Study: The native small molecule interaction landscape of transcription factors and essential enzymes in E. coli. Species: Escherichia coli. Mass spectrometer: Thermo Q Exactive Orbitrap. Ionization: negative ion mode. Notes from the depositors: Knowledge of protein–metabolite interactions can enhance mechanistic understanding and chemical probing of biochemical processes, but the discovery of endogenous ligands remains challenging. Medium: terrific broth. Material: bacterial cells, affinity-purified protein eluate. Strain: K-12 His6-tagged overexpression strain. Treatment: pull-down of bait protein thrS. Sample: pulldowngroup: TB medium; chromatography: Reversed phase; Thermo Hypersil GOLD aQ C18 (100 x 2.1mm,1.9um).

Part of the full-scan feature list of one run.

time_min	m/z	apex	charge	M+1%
0.96	369.176	1.2e5	-	-
0.96	257.066	1.2e5	-	-
0.96	124.039	1.2e5	-	-
0.96	273.098	1.2e5	-	-
0.96	243.087	1.1e5	-	-
0.96	181.013	1.1e5	-	-
0.96	307.140	1.1e5	-	-
0.96	325.150	1.0e5	-	-
0.96	227.055	1.0e5	-	-
0.96	228.087	1.0e5	-	-
0.96	210.040	9.9e4	-	-
0.96	154.013	9.8e4	-	-
0.96	263.113	9.8e4	-	-
0.96	278.994	9.4e4	-	-
0.96	169.013	9.1e4	-	-
0.96	213.040	9.0e4	-	-
0.96	138.859	9.0e4	-	-
0.96	397.171	8.9e4	-	-
0.96	244.119	8.8e4	-	-
0.96	196.097	8.5e4	-	-
0.96	280.974	8.3e4	-	-
0.96	166.050	8.3e4	-	-
0.96	303.108	7.9e4	-	-
0.96	241.071	7.9e4	-	-
0.96	213.025	7.8e4	-	-
0.96	291.108	7.4e4	-	-
0.96	154.050	7.3e4	-	-
0.96	183.029	7.3e4	-	-
0.96	140.070	7.1e4	-	-
0.96	255.087	6.8e4	-	-
0.96	211.082	6.2e4	-	-
0.96	415.182	6.2e4	-	-
0.98	111.007	1.4e5	-	-
0.98	169.050	1.3e5	-	-
0.98	289.129	1.3e5	-	-
0.98	182.081	1.3e5	-	-
0.98	149.951	1.2e5	-	-
0.98	167.034	1.2e5	-	-
0.98	209.045	1.2e5	-	-
0.98	275.113	1.1e5	-	-
0.98	226.986	1.0e5	-	-
0.98	139.002	1.0e5	-	-
0.98	210.076	1.0e5	-	-
0.98	201.112	9.8e4	-	-
0.98	246.073	9.5e4	-	-
0.98	130.024	9.2e4	-	-
0.98	248.973	9.2e4	-	-
0.98	241.997	9.2e4	-	-
0.98	170.118	9.2e4	-	-
0.98	305.124	9.0e4	-	-
0.98	257.103	9.0e4	-	-
0.98	134.046	8.5e4	-	-
0.98	182.045	8.2e4	-	-
0.98	337.150	8.0e4	-	-
0.98	287.113	7.9e4	-	-
0.98	257.139	7.3e4	-	-
0.98	183.065	6.9e4	-	-
1.00	243.123	1.2e5	-	-
1.00	115.919	1.1e5	-	-
1.00	154.086	1.0e5	-	-
1.00	273.134	1.0e5	-	-
1.00	229.108	8.5e4	-	-
1.00	338.157	7.6e4	-	-
1.00	291.145	7.2e4	-	-
1.00	225.076	7.0e4	-	-
1.00	241.144	6.7e4	-	-
1.00	194.045	5.3e4	-	-
1.02	223.798	1.3e5	-	-
1.02	165.055	1.2e5	-	-
1.02	159.102	1.1e5	-	-
1.02	317.160	9.2e4	-	-
1.02	130.086	8.7e4	-	-
1.04	735.754	1.3e5	-	-
1.04	243.160	1.3e5	-	-
1.04	198.983	1.1e5	-	-
1.04	335.171	1.1e5	-	-
1.05	152.977	1.3e5	-	-
1.05	160.896	1.2e5	-	-
1.09	125.991	1.3e5	-	-
1.09	297.964	1.2e5	-	-
1.09	443.921	1.2e5	-	-
1.09	576.835	1.2e5	-	-
1.09	124.982	1.0e5	-	-
1.11	840.756	1.3e5	-	-
1.11	444.894	1.2e5	-	-
1.11	926.682	1.2e5	-	-
1.11	734.791	1.1e5	-	-
1.11	239.128	1.1e5	-	-
1.13	164.977	1.3e5	-	-
1.13	401.909	1.2e5	-	-
1.13	105.036	1.0e5	-	-
1.15	255.942	1.2e5	-	-
1.17	586.817	1.3e5	-	-
1.17	378.885	8.0e4	-	-
1.19	860.702	1.4e5	-	-
1.19	246.897	1.3e5	-	-
1.19	476.837	1.1e5	-	-
1.19	577.802	9.0e4	-	-
1.19	1010.673	8.2e4	-	-
1.21	135.065	1.3e5	-	-
1.21	253.927	1.0e5	-	-
1.21	257.930	9.9e4	-	-
1.23	305.919	7.3e4	-	-
1.23	321.914	5.8e4	-	-
1.25	373.884	1.1e5	-	-
1.25	399.883	1.1e5	-	-
1.25	580.811	9.2e4	-	-
1.27	330.880	1.3e5	-	-
1.27	167.037	1.0e5	-	-
1.27	119.034	7.0e4	-	-
1.29	145.086	6.4e4	-	-
1.29	190.943	5.6e4	-	-
1.29	331.893	4.9e4	-	-
1.31	147.065	8.9e4	-	-
1.31	136.961	5.0e4	-	-
1.31	398.866	4.4e4	-	-
1.35	199.954	1.1e5	-	-
1.35	159.102	5.9e4	-	-
1.35	122.031	4.5e4	-	-
1.37	238.928	6.7e4	-	-
1.37	390.831	6.7e4	-	-
1.39	456.803	5.6e4	-	-
1.39	350.839	5.3e4	-	-
1.39	116.070	4.5e4	-	-
1.43	138.909	3.4e4	-	-
1.45	284.867	9.7e4	-	-
1.45	191.055	4.7e4	-	-
1.45	248.973	4.0e4	-	-
1.45	191.107	4.0e4	-	-
1.49	244.874	1.0e5	-	-
1.49	125.899	9.7e4	-	-
1.49	147.029	7.1e4	-	-
1.49	110.035	3.0e4	-	-
1.49	229.071	2.7e4	-	-
1.49	325.293	2.5e4	-	-
1.51	178.902	1.2e5	-	-
1.51	214.108	1.2e5	-	-
1.51	906.685	2.7e4	-	-
1.53	245.103	5.7e4	-	-
1.53	219.087	4.8e4	-	-
1.53	261.134	3.5e4	-	-
1.53	135.944	3.2e4	-	-
1.53	212.834	2.8e4	-	-
1.53	275.113	2.8e4	-	-
1.53	169.848	2.6e4	-	-
1.55	125.899	1.1e5	-	-
1.55	289.129	4.3e4	-	-
1.55	214.832	3.6e4	-	-
1.55	118.941	3.1e4	-	-
1.55	170.045	2.5e4	-	-
1.55	241.071	2.3e4	-	-
1.55	261.098	2.2e4	-	-
1.55	242.066	2.2e4	-	-
1.57	277.129	9.0e4	-	-
1.57	198.040	6.1e4	-	-
1.57	259.118	4.5e4	-	-
1.57	168.029	3.9e4	-	-
1.59	156.920	6.4e4	-	-
1.59	126.091	4.3e4	-	-
1.59	228.123	2.5e4	-	-
1.59	118.028	2.1e4	-	-
1.59	116.938	1.7e4	-	-
1.61	152.034	5.2e4	-	-
1.61	253.108	2.5e4	-	-
1.61	253.144	2.0e4	-	-
1.61	185.111	2.0e4	-	-
1.63	130.058	2.8e4	-	-
1.63	223.118	2.0e4	-	-
1.65	190.980	2.0e4	-	-
1.68	792.240	2.1e4	-	-
1.70	123.007	4.1e4	-	-
1.72	112.039	5.1e4	-	-
1.78	233.191	1.5e4	-	-
1.80	125.899	4.0e4	-	-
1.80	878.714	2.0e4	-	-
1.87	223.118	1.5e4	-	-
1.91	174.949	2.0e4	-	-
1.91	234.932	1.6e4	-	-
1.93	293.176	1.5e4	-	-
1.97	159.083	1.5e4	-	-
1.99	125.899	1.8e4	-	-
1.99	143.914	1.7e4	-	-
1.99	109.028	1.5e4	-	-
1.99	197.902	1.5e4	-	-
1.99	116.042	1.4e4	-	-
1.99	225.076	1.1e4	-	-
2.01	726.747	1.7e4	-	-
2.04	673.765	2.0e4	-	-
2.04	840.698	2.0e4	-	-
2.04	620.782	2.0e4	-	-
2.04	693.762	1.6e4	-	-
2.04	132.065	1.3e4	-	-
2.06	244.905	1.0e5	-	-
2.06	310.877	5.1e4	-	-
2.06	240.887	4.5e4	-	-
2.06	214.908	3.2e4	-	-
2.06	280.880	2.9e4	-	-
2.06	306.859	2.8e4	-	-
2.06	640.779	2.0e4	-	-
2.06	141.029	1.4e4	-	-
